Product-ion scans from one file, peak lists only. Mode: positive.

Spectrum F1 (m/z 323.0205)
strong (>30%): 149.0232
medium (5-30%): 55.9347 65.0387 121.0281 121.0394 177.0540 178.9784 279.0313
weak (<5%): 56.9425 67.0543 72.9370 81.0700 91.0541 93.0698 103.1308 119.0850 150.9837 166.9795 173.1315 195.1738 196.1683 222.9693 223.0048 281.7550 301.1111 314.8876

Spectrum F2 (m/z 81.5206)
strong (>30%): 55.9347 72.9371
medium (5-30%): 56.9650
weak (<5%): 55.0545

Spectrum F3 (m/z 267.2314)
strong (>30%): 59.0314 61.0107 75.0262 77.0417 93.0366
medium (5-30%): 79.0210 151.0355
weak (<5%): 57.0158 60.0347 62.9899 67.0544 69.0701 76.0296 77.0054 78.0452 81.0698 91.0574 95.0159 95.0324 95.0855 100.0576 125.0197 145.0261 171.0413 195.1381

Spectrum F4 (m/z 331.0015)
strong (>30%): 98.9842
medium (5-30%): 195.1379 195.1744
weak (<5%): 100.9884 176.9889 196.0915

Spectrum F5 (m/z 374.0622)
strong (>30%): 69.0577 98.9838 195.1376
medium (5-30%): 95.0490 107.0487 163.8748 194.1168 194.1608 195.1746 196.0910

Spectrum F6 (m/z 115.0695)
strong (>30%): 70.0651
weak (<5%): 56.3287 70.5095

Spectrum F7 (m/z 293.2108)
strong (>30%): 55.0547 57.0702 67.0544 69.0698 71.0493 79.0542 81.0337 81.0700 85.0647 91.0540 93.0699 95.0492 95.0854 99.0438 105.0699 109.0647 123.0803 195.1744
medium (5-30%): 55.0182 69.0801 70.0612 83.0855 97.0651 107.0495 107.0851 109.1012 119.0856 121.1009 131.0851 133.1007 135.0800 147.1161 151.0753 195.1042 195.1382 275.1982

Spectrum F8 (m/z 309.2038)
strong (>30%): 59.0314 61.0106 75.0261 77.0417
medium (5-30%): 60.0347 68.9531 78.0451 79.0209 93.0368 95.0331 195.1741 286.0749
weak (<5%): 62.0134 62.9898 76.0295 77.0055 151.0350 171.0410 194.1179 195.0714 195.1375

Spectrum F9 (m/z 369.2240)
strong (>30%): 69.8948 149.0232 193.1205
medium (5-30%): 55.9347 79.0343 90.9475 116.0177 121.0280 123.0419 125.0209 151.0282 195.1051 195.1178 195.1387 195.1742 196.0916 209.1158 281.1712

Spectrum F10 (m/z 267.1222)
strong (>30%): 59.0314 61.0107 75.0262 77.0418
medium (5-30%): 79.0211 93.0367 151.0355
weak (<5%): 57.0158 57.0702 60.0348 62.9899 67.0543 73.0469 76.0296 77.0054 78.0452 81.0700 91.0575 95.0160 95.0323 100.0578 119.0492 125.0200 145.0262 169.0261 171.0418 195.1369 195.1745

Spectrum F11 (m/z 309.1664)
strong (>30%): 59.0315 61.0107 75.0263 77.0418 195.1745
medium (5-30%): 60.0347 78.0453 79.0209 79.0387 93.0368 195.1379 196.0907 286.0750
weak (<5%): 62.0136 62.9900 64.9865 70.9797 76.0294 81.0179 125.0198 140.8519 151.0355 152.0385 171.0416 172.0449 194.1163 195.1037 196.1533

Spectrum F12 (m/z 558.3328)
strong (>30%): 69.0448 75.0263 93.0368 499.2964
medium (5-30%): 195.1376 195.1744 196.0907 235.0678 249.0832 313.0974 319.1066 391.2546 558.3330
weak (<5%): 95.0322 114.0692 193.9285 194.1167 195.1163 248.2428 263.0985 295.1056 330.1173 357.1210 377.2389 461.2776 481.2850

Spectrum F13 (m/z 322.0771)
strong (>30%): 195.1746 266.9986 299.0618
medium (5-30%): 70.0789 73.0469 91.0578 196.1520 283.0291
weak (<5%): 51.0197 55.9347 58.9930 67.0544 69.0700 72.9376 79.0543 79.0978 82.9438 109.1011 115.1161 138.0549 144.9556 181.0475 195.1025 195.1380 198.1722 206.1250 223.0277 225.0434 227.0212 228.9993 232.1268 268.7379 276.8210 281.0509 290.0440

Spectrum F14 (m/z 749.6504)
strong (>30%): 69.0130 85.0282 195.1378 195.1745
medium (5-30%): 76.0362 100.1252 176.9061 190.1278 193.9304 194.1167 195.1042 195.1203 196.0907 217.1678 330.1187 375.3293 414.1268 414.7556

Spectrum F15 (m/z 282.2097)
strong (>30%): 165.1310 196.0448
medium (5-30%): 70.0933 103.0386 195.0866 196.0072
weak (<5%): 85.0279 85.9198 86.0076 143.8857 166.0150 166.0303 169.9330 193.9283 194.0469 195.9110 213.9226 229.1647

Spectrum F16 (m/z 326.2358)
strong (>30%): 98.9840
weak (<5%): 174.9920 196.0088 196.0444

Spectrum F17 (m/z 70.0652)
strong (>30%): 70.0651
weak (<5%): 68.0494

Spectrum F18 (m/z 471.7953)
strong (>30%): 194.1162 195.1377 195.1741
medium (5-30%): 136.1488 138.9822 196.0887 207.9901 277.1711 388.2875

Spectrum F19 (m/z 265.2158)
strong (>30%): 59.0315 61.0107 75.0262 77.0418
medium (5-30%): 79.0211 93.0368 151.0356
weak (<5%): 57.0159 62.9899 73.0470 77.0055 91.0576 95.0160 95.0323 100.0577 125.0201 145.0262 163.0167 171.0418

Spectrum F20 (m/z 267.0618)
strong (>30%): 59.0315 61.0107 75.0262 77.0418 93.0367
medium (5-30%): 77.0053 79.0211 151.0355
weak (<5%): 57.0158 60.0347 62.9898 73.0470 78.0451 91.0572 95.0160 95.0323 100.0579 119.0493 125.0203 145.0252 171.0414

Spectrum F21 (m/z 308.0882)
strong (>30%): 59.0315 61.0107 75.0262 77.0418
medium (5-30%): 79.0210 93.0367 151.0352 285.0724
weak (<5%): 62.9900 70.0893 77.0053 95.0161 95.0320 125.0207 145.0261 171.0418

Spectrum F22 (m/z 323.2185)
strong (>30%): 80.0495
medium (5-30%): 125.0209 167.0319 195.1048 195.1383 195.1743
weak (<5%): 57.0702 70.9581 81.0699 90.9477 93.0695 123.0411 132.1652 137.0573 151.0739 165.0886 181.0835 194.1181 194.1982 195.1222 323.2206

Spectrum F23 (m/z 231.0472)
strong (>30%): 196.0086 196.0445
medium (5-30%): 69.9486 70.0164 70.0537 193.9297 195.0862 195.9114 231.0463
weak (<5%): 58.9421 63.9885 128.8853 149.8287 170.9167 170.9911 194.0491 194.9356 195.0480 212.9148

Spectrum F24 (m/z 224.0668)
strong (>30%): 69.0049 73.0469 91.0575 155.9745 210.0117
medium (5-30%): 57.9350 59.9304 70.9579 72.9371 95.0855 96.9376 114.9483 130.9786 132.9586 148.9897 156.9831 169.0343 177.9563 197.9752 198.9725 200.9718 207.0315 209.0116 215.9854 224.0640
weak (<5%): 74.0503 85.9454 90.9477 93.0367 93.0696 137.9638 146.9735 171.0311 195.1220 195.1741 205.0153

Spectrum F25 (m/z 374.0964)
strong (>30%): 85.0284
medium (5-30%): 195.1038 195.1743
weak (<5%): 168.8743 195.1214

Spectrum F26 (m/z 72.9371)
strong (>30%): 55.0546 72.9373
medium (5-30%): 55.9347 58.0417 61.0107 71.0292
weak (<5%): 53.0390 56.0497 57.0702 63.9287 69.1642 69.5915 69.8589 70.3132 70.5736

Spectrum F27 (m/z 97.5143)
strong (>30%): 56.9426 57.9352 72.9373
medium (5-30%): 55.9348 58.0654 68.9539 68.9857
weak (<5%): 54.9312 68.9924 69.9434 70.0820 70.0881 90.9476

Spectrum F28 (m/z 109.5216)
strong (>30%): 69.1830 69.7933 69.8464 69.9455
medium (5-30%): 50.3278 60.3381 62.0240 62.8787 64.3516 68.5701 69.6492 69.6768 70.5642 70.9474 75.7141 76.2266 76.2618 80.8488 97.2122

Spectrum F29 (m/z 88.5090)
strong (>30%): 72.9371 87.0040
medium (5-30%): 55.9347 74.9976 77.9988 86.0064
weak (<5%): 70.9419 71.9404 72.0444 84.0028

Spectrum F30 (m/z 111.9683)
strong (>30%): 72.9372
medium (5-30%): 70.9419 90.9478
weak (<5%): 60.0447 70.0780 71.9294 71.9404 72.0809 88.9523 108.9584

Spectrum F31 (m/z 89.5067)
strong (>30%): 72.9373 87.0042
medium (5-30%): 55.9348 57.9352 77.9989
weak (<5%): 84.9458 88.0043

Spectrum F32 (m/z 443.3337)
strong (>30%): 68.9555 443.3340
medium (5-30%): 195.1222
weak (<5%): 58.8957 62.9554 64.0890 193.9287 194.9715 308.9091

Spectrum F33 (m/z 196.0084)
strong (>30%): 116.9659 130.9815
medium (5-30%): 55.9346 80.9449 98.9553 144.9970 153.9973 156.9973 171.0127 172.9919
weak (<5%): 58.0653 63.9424 69.9566 70.0548 81.9528 112.9707 131.9530 142.9815 154.9818 168.9256 169.9320 173.0281 190.9242 196.0084

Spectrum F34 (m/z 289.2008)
strong (>30%): 171.0139
medium (5-30%): 75.0261 153.0034 155.0191
weak (<5%): 55.9348 93.0367 137.0086 156.9980 172.9932 195.1223 239.1129

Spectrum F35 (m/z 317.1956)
strong (>30%): 155.0191 171.0139 185.0297
medium (5-30%): 75.0262 93.0367 137.0083 153.0035 167.0189 169.0348 195.1224 317.1957
weak (<5%): 69.9608 72.9372 151.0242 156.9980 166.9792 183.0505 194.9738 221.1029

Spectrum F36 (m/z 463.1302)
strong (>30%): 195.1227 225.0430
medium (5-30%): 73.0470 75.0270 91.0574 116.1007 194.1172 195.1047 227.0203 264.0683 269.9741 299.0606 299.8979 300.0617 321.1230 411.1898

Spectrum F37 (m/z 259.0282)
strong (>30%): 55.9348 70.9580 73.0469 91.0575 195.1227 225.0430 250.0229 259.0309
medium (5-30%): 51.9403 75.0263 88.9685 93.0366 167.0555 169.0354 175.1103 193.9292 194.1169 195.0713 195.1382 227.0225 253.8805
weak (<5%): 50.0180 57.0703 162.9872 172.0049 196.2053 209.8926 210.8244 242.8650

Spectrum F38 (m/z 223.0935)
strong (>30%): 80.9450 116.9660 130.9818 156.9972 158.9765 196.0448
medium (5-30%): 55.9345 98.9556 114.9476 115.9697 132.9585 139.9818 142.9815 149.0229 155.9742 194.0274 195.0866 197.0284 199.0439 213.9219 223.0940
weak (<5%): 107.0474 169.9306 195.9112 212.9443

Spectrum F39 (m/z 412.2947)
strong (>30%): 69.1000 376.3174
medium (5-30%): 195.1233 195.1745
weak (<5%): 56.9327 57.0703 69.0701 71.0855 73.1035 75.0261 88.8696 93.0365 168.1173 194.1180 195.1050 210.1922 218.2122 228.1615 283.8211 331.8543 369.2230 370.9303 377.3209

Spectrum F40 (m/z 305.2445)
strong (>30%): 305.2446
medium (5-30%): 67.0544 91.0542 194.1168 195.1224 195.1742
